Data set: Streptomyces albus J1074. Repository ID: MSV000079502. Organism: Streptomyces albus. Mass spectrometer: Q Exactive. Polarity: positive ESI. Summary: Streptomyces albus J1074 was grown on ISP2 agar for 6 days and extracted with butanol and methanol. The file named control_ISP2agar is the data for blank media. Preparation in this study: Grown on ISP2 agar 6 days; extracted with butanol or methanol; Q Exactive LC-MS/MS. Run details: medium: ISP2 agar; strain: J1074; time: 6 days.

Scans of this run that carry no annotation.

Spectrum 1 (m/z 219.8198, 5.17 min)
114.110:10 154.932:10 190.159:11 196.938:8 203.143:23 204.145:11 205.159:100

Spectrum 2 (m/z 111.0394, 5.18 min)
83.050:2 87.004:10 88.005:100 91.055:1 93.070:4 97.010:35 98.962:1

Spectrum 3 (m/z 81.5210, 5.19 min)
81.018:96 81.045:8 81.070:100

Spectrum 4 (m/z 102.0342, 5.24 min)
88.024:100 90.001:3 90.060:2 91.001:2 97.008:4

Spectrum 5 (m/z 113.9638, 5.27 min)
83.086:2 86.060:1 90.948:100 91.001:6 91.057:2 96.081:8 97.065:1 108.959:6 113.964:58

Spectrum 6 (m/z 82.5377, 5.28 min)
80.035:100 80.058:21

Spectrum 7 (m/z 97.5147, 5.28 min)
86.007:100 88.953:9 90.948:6

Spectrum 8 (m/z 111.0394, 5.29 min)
83.050:4 87.005:9 88.005:100 91.055:1 93.070:4 97.010:31 98.962:1

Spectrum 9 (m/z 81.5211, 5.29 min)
81.018:100 81.070:85

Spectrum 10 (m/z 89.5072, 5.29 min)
87.005:100 87.506:3

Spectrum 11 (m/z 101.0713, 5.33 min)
82.012:3 83.050:100 84.090:4 89.003:32 90.001:12 98.008:15 101.072:18

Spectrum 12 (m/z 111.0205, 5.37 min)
83.050:2 87.005:15 88.005:100 93.070:3 97.010:30

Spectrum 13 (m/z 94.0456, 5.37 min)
80.035:37 82.014:100 83.015:5 91.001:3 92.058:4

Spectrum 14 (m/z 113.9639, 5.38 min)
81.996:1 86.061:1 90.948:100 91.001:3 91.058:2 96.081:8 100.006:1 105.125:1 108.959:4 113.964:54

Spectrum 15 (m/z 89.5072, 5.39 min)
87.005:100 87.506:3

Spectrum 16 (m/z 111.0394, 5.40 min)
83.050:1 87.004:8 88.005:100 93.070:3 97.010:28 98.961:1

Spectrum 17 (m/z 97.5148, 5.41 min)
86.007:100 88.953:10 90.948:10 95.012:7

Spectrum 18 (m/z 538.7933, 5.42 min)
120.045:9 130.065:4 368.196:4 374.226:4 417.731:9 424.732:7 467.265:5 474.274:8 475.263:4 489.277:4 502.784:18 507.776:12 516.781:100 517.284:21 524.798:11 529.789:68 530.290:13 538.794:78

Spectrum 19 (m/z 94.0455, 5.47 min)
80.035:24 82.014:100 83.015:4 91.002:3 92.000:5

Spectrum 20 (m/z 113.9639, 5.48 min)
81.996:4 90.948:100 91.001:8 91.058:2 96.081:8 97.065:2 108.959:5 113.964:50

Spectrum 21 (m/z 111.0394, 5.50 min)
83.050:4 87.005:10 88.005:100 91.055:1 93.070:3 97.010:32 98.962:3

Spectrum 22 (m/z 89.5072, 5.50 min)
87.005:100 87.506:3

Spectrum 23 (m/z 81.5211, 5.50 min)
81.018:100 81.045:11 81.070:98

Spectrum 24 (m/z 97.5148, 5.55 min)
86.007:100 88.953:10 90.948:7

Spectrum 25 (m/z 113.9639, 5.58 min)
81.996:2 90.948:100 91.001:9 96.081:6 97.065:4 108.959:8 113.964:59

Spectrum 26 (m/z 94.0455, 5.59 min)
80.035:20 82.014:100 83.015:7 94.042:4

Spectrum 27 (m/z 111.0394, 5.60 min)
83.050:2 87.005:9 88.005:100 93.070:2 97.010:30 98.962:2

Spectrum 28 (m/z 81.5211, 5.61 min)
80.058:5 81.018:85 81.045:8 81.071:100

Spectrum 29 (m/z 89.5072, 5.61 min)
87.005:100 87.506:3

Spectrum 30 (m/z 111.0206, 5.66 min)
83.050:1 87.005:13 88.005:100 93.070:2 97.010:30 98.962:1
